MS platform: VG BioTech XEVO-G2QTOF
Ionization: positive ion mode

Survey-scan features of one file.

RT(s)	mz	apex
148	130.005	2.2e2
148	606.238	2.8e2
148	154.987	1.9e2
148	111.983	1.4e2
149	199.988	1.9e2
149	112.017	1.8e2
149	195.988	1.1e2
150	398.181	1.5e2
150	249.126	2.4e2
150	111.021	1.4e2
150	147.927	1.1e2
150	148.059	1.1e2
150	147.044	1.7e2
150	182.979	1.7e2
151	605.232	1.2e2
151	229.157	1.4e2
151	147.931	1.3e2
152	182.986	3.3e2
152	954.342	1.8e2
152	113.965	1.2e2
152	154.987	1.8e2
152	143.042	1.7e2
152	130.048	1.4e2
153	129.014	1.2e2
153	184.987	1.3e2
155	171.991	2.8e2
155	169.974	3.2e2
155	207.042	1.4e2
155	130.052	1.2e2
155	266.162	3.2e2
155	135.101	2.9e2
155	265.158	1.5e2
155	163.039	3.7e2
155	113.962	2.1e2
155	984.375	1.4e2
155	222.113	1.1e2
155	984.348	2.6e2
155	266.658	1.1e2
156	113.058	1.2e2
156	202.947	3.2e2
156	130.005	2.5e2
156	365.256	1.6e2
156	159.964	1.4e2
156	155.072	1.2e2
156	266.158	3.0e2
156	199.990	2.0e2
156	112.017	1.5e2
156	168.065	2.2e2
156	792.289	1.9e2
156	207.063	1.8e2
157	141.960	2.1e2
157	985.345	1.8e2
157	202.957	1.3e2
157	182.982	2.8e2
157	202.952	2.6e2
157	647.257	1.2e2
157	484.203	2.8e2
157	115.078	1.3e2
157	207.069	1.2e2
158	169.975	3.4e2
158	171.993	2.4e2
158	129.017	1.6e2
158	141.958	3.4e2
158	159.966	1.6e2
158	308.093	2.1e2
158	143.038	1.9e2
158	141.089	1.2e2
158	265.161	1.5e2
159	984.336	2.0e2
159	113.965	1.7e2
159	803.123	3.1e2
160	499.122	3.4e2
160	726.222	1.2e2
160	154.990	2.2e2
161	341.064	3.0e2
161	202.950	2.9e2
161	705.153	2.6e2
161	248.126	2.6e2
161	143.039	2.0e2
161	711.218	1.6e2
161	518.150	1.5e2
161	323.051	1.4e2
161	822.312	1.3e2
161	723.162	1.4e2
161	706.167	1.3e2
161	135.080	2.4e2
161	723.181	1.8e2
161	365.253	1.7e2
161	148.059	1.3e2
162	153.124	1.3e2
162	341.075	1.3e2
164	169.978	3.4e2
164	111.019	3.4e2
164	251.141	3.1e2
164	169.048	2.5e2
164	169.084	1.9e2
165	367.273	1.2e2
165	130.050	1.2e2
165	202.952	2.9e2
165	169.974	2.8e2
